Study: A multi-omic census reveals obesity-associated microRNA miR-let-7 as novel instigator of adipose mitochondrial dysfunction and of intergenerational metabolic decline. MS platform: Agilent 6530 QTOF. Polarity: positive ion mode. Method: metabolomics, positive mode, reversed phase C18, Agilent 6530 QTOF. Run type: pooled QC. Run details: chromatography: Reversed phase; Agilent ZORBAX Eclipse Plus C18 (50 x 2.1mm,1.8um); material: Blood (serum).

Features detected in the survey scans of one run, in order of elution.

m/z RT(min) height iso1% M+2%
180.991 1.72 6.0e2 - -
149.988 1.72 5.9e2 - -
242.152 1.72 5.8e2 - -
371.606 1.73 1.7e3 - -
123.050 1.73 1.6e3 - -
110.011 1.73 1.2e3 - -
154.970 1.73 9.4e2 - -
694.148 1.73 7.6e2 - -
183.987 1.73 7.4e2 - -
180.089 1.73 6.2e2 - -
188.094 1.73 2.6e3 - -
59.061 1.73 1.0e3 - -
42.035 1.73 8.9e2 - -
90.007 1.73 6.5e2 - -
242.158 1.73 6.4e2 - -
130.528 1.73 5.9e2 - -
291.105 1.75 6.9e2 - -
441.294 1.75 6.9e2 - -
219.025 1.75 6.9e2 - -
174.124 1.77 2.9e3 - -
288.076 1.77 2.7e3 - -
156.980 1.77 2.0e3 - -
69.071 1.77 2.0e3 - -
176.067 1.77 1.8e3 - -
111.013 1.77 1.1e3 - -
324.996 1.77 6.2e2 - -
392.113 1.79 2.4e3 - -
353.020 1.79 1.6e3 - -
296.994 1.79 1.5e3 - -
175.115 1.79 1.4e3 - -
303.006 1.79 1.4e3 - -
144.064 1.79 1.2e3 - -
115.071 1.79 1.2e3 - -
419.313 1.79 1.1e3 - -
337.044 1.79 9.9e2 - -
414.097 1.79 9.1e2 - -
73.029 1.79 9.1e2 - -
221.998 1.79 8.1e2 - -
217.975 1.79 6.8e2 - -
259.026 1.80 2.2e3 - -
